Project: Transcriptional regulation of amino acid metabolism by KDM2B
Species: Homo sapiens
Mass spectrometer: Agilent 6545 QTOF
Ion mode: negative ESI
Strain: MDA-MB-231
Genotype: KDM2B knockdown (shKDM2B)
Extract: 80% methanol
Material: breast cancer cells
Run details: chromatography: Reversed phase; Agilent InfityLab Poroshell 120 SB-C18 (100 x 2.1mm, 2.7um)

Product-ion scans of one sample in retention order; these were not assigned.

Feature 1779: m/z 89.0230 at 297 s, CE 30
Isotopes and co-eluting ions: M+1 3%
strong (>30%): 89.0232
medium (5-30%): 71.6292
weak (<5%): 69.1761 60.9915 59.0124

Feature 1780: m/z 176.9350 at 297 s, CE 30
strong (>30%): 101.0036 78.9574
medium (5-30%): 176.9345 175.0037 158.9244 146.0258 141.8674 131.0137 113.0008 100.0077 92.9945
weak (<5%): 174.0090

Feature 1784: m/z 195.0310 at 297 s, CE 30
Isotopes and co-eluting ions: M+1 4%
strong (>30%): 160.8404 130.9910
medium (5-30%): 193.0147 190.9998 116.9982 89.0034 61.0086
weak (<5%): 148.9840 131.9935 119.0140 96.9683 88.0075 66.0333

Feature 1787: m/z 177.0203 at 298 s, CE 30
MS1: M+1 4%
strong (>30%): 101.0035 78.9573
medium (5-30%): 175.0041 158.9245 146.0257 131.0139 113.0011 100.0076 92.9938
weak (<5%): 174.0090 130.0180

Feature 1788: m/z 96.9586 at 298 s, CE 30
strong (>30%): 96.9584 78.9574
weak (<5%): 79.9557

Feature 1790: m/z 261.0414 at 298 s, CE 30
strong (>30%): 203.0807 131.0122 130.0166
medium (5-30%): 261.0429 244.0292 243.0307 225.0643 218.0313 217.0333 159.0921 129.0199
weak (<5%): 216.0174 204.0835 158.0070 101.0036 92.8630

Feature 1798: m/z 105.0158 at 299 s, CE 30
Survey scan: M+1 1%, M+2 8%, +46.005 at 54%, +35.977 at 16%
strong (>30%): 105.0179 89.5201 82.6974 72.9916 71.2507 59.9100 57.2098
medium (5-30%): 52.7462

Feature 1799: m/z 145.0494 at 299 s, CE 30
strong (>30%): 101.0594 87.0244 83.0487 73.9980

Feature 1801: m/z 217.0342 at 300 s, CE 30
strong (>30%): 217.0328
medium (5-30%): 88.0388 86.0085
weak (<5%): 200.0194 173.0809 155.0610 146.0811 131.0364 112.9848 101.0036 87.0059 72.9378

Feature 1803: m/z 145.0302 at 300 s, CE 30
strong (>30%): 145.0302
medium (5-30%): 101.0594 87.0244 83.0487 63.9222 52.0593

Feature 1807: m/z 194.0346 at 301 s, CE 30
strong (>30%): 130.9909 116.9982 89.0035
medium (5-30%): 192.0196 190.9990 164.0370 146.0242 96.9683 88.0075 61.0087

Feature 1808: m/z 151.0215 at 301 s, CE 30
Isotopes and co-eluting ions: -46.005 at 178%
strong (>30%): 105.0158
medium (5-30%): 130.9909 105.9499 104.0196 71.9987

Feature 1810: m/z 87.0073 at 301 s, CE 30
strong (>30%): 87.0074 76.1768 72.6627
medium (5-30%): 77.0149 75.1790 70.3864

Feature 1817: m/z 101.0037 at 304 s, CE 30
strong (>30%): 101.0034
medium (5-30%): 83.1896 71.5150 64.0426 58.9072 53.3217 51.7695

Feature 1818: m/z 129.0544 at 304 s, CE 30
strong (>30%): 70.5002
medium (5-30%): 80.2330 74.6501 55.8050 54.2059

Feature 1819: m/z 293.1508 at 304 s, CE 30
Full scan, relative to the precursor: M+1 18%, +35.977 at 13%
strong (>30%): 293.1502 249.1605 180.0650 129.1018
medium (5-30%): 219.0268 187.1087 163.0392 131.0123 130.1053 119.0490
weak (<5%): 227.9615 164.0708 103.9190 75.0240

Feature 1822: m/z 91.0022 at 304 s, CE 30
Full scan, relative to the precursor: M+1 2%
strong (>30%): 72.2427 71.8540 70.8700 53.5035

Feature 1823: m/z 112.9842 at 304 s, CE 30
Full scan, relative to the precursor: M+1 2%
strong (>30%): 68.9942
weak (<5%): 112.9849

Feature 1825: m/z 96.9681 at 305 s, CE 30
strong (>30%): 78.9574
medium (5-30%): 79.9555

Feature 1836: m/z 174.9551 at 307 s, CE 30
strong (>30%): 146.9609
medium (5-30%): 146.0254 118.9648 101.0035 100.0077
weak (<5%): 160.9758 145.0284 131.0137 75.0074

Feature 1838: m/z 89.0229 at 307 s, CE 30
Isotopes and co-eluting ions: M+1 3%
strong (>30%): 89.0232
medium (5-30%): 59.0124
weak (<5%): 71.0123 60.9915

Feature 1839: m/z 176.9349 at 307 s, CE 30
strong (>30%): 101.0036 78.9574
medium (5-30%): 176.9344 175.0041 158.9247 146.0258 141.8671 131.0137 113.0007 100.0079 92.9937
weak (<5%): 174.0068 146.9592 133.0105 72.9343

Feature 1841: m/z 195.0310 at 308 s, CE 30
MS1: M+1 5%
strong (>30%): 160.8404 130.9911
medium (5-30%): 195.0301 193.0158 190.9990 116.9981 89.0034 61.0088
weak (<5%): 162.8380 119.0140 118.1152 96.9683 88.0075 62.9527 53.0766

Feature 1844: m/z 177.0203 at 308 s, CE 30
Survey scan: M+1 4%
strong (>30%): 101.0036 78.9574
medium (5-30%): 175.0040 158.9246 146.0260 141.8671 131.0138 113.0008 100.0077 92.9938
weak (<5%): 57.9968

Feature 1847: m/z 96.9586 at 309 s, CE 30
strong (>30%): 96.9584 78.9574
weak (<5%): 79.9559

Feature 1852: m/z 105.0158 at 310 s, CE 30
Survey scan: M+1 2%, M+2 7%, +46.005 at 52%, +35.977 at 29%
strong (>30%): 105.0179 81.8691 72.9916 72.0561 59.0124

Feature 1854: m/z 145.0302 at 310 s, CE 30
strong (>30%): 145.0297 87.0244
medium (5-30%): 83.0487 72.9544

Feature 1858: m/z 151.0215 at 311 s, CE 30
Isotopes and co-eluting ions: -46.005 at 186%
strong (>30%): 105.0157
medium (5-30%): 130.9924 104.0196 71.1015 58.9931 51.9849

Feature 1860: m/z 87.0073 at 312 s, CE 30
strong (>30%): 87.0074
medium (5-30%): 82.9892 81.1093 71.0958 69.9049 69.0884 67.8986 66.9154 64.9912 61.9196 54.8977 53.0817 52.0234 50.9839

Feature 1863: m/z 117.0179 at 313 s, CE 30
strong (>30%): 102.9789 99.9243 73.0277

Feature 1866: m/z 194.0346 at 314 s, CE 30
strong (>30%): 190.9990 158.8449 130.9909 116.9981 89.0041
medium (5-30%): 164.0350 162.8380 146.0258 134.0260 119.0140 96.9683 88.0075 61.0087 60.0127

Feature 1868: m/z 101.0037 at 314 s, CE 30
strong (>30%): 101.0035
medium (5-30%): 60.2573 58.4578 52.8601

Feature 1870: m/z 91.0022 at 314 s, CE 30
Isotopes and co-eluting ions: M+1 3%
strong (>30%): 71.3066 65.2204

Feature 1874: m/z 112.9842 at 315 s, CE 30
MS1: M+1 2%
strong (>30%): 68.9943
weak (<5%): 112.9835

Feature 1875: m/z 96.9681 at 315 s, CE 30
strong (>30%): 78.9574
medium (5-30%): 79.9557
weak (<5%): 71.2484

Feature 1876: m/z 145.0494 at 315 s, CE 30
strong (>30%): 101.0036 87.0244 72.9343

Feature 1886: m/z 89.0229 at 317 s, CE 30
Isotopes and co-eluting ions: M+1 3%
strong (>30%): 89.0232
medium (5-30%): 71.6603 59.0124
weak (<5%): 71.0123 67.5013 61.2699 51.5532

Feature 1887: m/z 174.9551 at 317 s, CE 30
strong (>30%): 146.9593
medium (5-30%): 146.0260 118.9648 101.0036 100.0078
weak (<5%): 154.9915 145.0284 131.0137 113.0589

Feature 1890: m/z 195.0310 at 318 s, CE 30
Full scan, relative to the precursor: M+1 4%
strong (>30%): 160.8403
medium (5-30%): 193.0153 190.9990 130.9909 116.9981 89.0035 61.0087
weak (<5%): 195.0327 164.0350 119.0140

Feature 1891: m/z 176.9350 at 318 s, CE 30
strong (>30%): 101.0036 78.9574
medium (5-30%): 176.9343 175.0040 158.9251 146.0259 141.8673 131.0151 113.0008 100.0077 92.9946
weak (<5%): 174.0090 71.0066

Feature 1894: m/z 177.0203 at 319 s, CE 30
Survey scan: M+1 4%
strong (>30%): 101.0036 78.9574
medium (5-30%): 175.0038 158.9247 146.0255 141.8670 131.0137 113.0007 100.0077 92.9947
weak (<5%): 174.0090 155.0500 148.9547

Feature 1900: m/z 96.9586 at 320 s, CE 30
strong (>30%): 96.9584 78.9574
weak (<5%): 79.9557

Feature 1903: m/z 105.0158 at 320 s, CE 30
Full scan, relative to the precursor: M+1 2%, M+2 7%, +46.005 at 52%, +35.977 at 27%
strong (>30%): 105.0179 101.1298 99.8864 72.9916 72.0555

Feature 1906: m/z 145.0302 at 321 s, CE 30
strong (>30%): 145.0300
medium (5-30%): 101.0036 87.0244 83.9614 83.0487 80.8714

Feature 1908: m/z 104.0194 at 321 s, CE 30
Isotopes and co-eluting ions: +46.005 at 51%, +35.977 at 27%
strong (>30%): 74.8297 72.9354

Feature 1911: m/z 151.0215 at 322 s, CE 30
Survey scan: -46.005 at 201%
strong (>30%): 105.0159
medium (5-30%): 130.9924 122.9501 104.0196 71.9883

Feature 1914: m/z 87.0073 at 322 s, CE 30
strong (>30%): 87.0074 72.6603
medium (5-30%): 74.8751

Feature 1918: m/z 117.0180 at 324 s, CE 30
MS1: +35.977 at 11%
strong (>30%): 99.9243 73.0277 71.7588
medium (5-30%): 94.3777 82.5129 77.3913 66.1505 59.7441

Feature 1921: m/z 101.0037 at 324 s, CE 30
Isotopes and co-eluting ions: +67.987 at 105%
strong (>30%): 101.0034
medium (5-30%): 97.9254 59.9814 57.0333

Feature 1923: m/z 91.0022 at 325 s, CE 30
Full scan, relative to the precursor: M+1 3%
strong (>30%): 79.6965 75.7017 71.8847 58.1344

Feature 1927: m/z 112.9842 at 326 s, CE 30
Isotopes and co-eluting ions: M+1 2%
strong (>30%): 68.9943
weak (<5%): 112.9849

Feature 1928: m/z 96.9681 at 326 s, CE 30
strong (>30%): 78.9574
medium (5-30%): 79.9557

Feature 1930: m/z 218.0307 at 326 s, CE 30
strong (>30%): 218.0310
medium (5-30%): 112.9837
weak (<5%): 145.0500 135.0056 130.0166 128.9684 88.0388 87.0051 83.0487 72.9916 71.0952 68.9942

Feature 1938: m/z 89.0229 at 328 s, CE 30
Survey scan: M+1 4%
strong (>30%): 89.0232
medium (5-30%): 71.0123
weak (<5%): 70.0237 60.9915

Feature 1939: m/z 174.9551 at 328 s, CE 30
strong (>30%): 146.9593
medium (5-30%): 118.9647 101.0036 100.0078
weak (<5%): 160.9758 146.0258 145.0301 131.0137

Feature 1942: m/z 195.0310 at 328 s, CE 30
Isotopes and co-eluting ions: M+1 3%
strong (>30%): 160.8402 130.9910
medium (5-30%): 195.0301 193.0153 190.9990 116.9994 89.0034 61.0087
weak (<5%): 148.9823 147.0099 146.0258 119.0140 88.0075

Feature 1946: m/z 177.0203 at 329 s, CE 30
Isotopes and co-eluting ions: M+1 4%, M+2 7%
strong (>30%): 101.0035 78.9573
medium (5-30%): 175.0038 158.9246 146.0253 141.8672 131.0135 113.0008 100.0078 98.0597 92.9948
weak (<5%): 174.0090 159.8791 147.9630 132.8753

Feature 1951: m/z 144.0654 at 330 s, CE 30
strong (>30%): 109.0729 101.0045 87.0244 72.9372 70.9810

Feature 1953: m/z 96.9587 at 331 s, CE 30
strong (>30%): 96.9584 78.9574
weak (<5%): 79.9557

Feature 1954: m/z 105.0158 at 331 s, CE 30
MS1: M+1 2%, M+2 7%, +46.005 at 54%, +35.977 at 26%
strong (>30%): 105.0179 72.9916 70.9890 63.7838

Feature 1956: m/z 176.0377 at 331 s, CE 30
strong (>30%): 101.0036 100.0078 98.0598 78.9574
medium (5-30%): 176.0361 174.0068 158.9248 146.9592 146.0258 131.0151 113.0008 92.9938
weak (<5%): 147.9630 130.0166 118.9647 84.8810 67.0772

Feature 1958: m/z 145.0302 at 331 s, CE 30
strong (>30%): 145.0302
medium (5-30%): 87.0244 68.9128

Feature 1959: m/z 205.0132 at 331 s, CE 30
strong (>30%): 159.0083 158.0111
medium (5-30%): 157.8621 131.0120 130.0167 125.8718 120.9889
weak (<5%): 176.9234 175.0193 174.0221 164.9957 161.8491 101.0036 75.0074 72.9337 55.0051
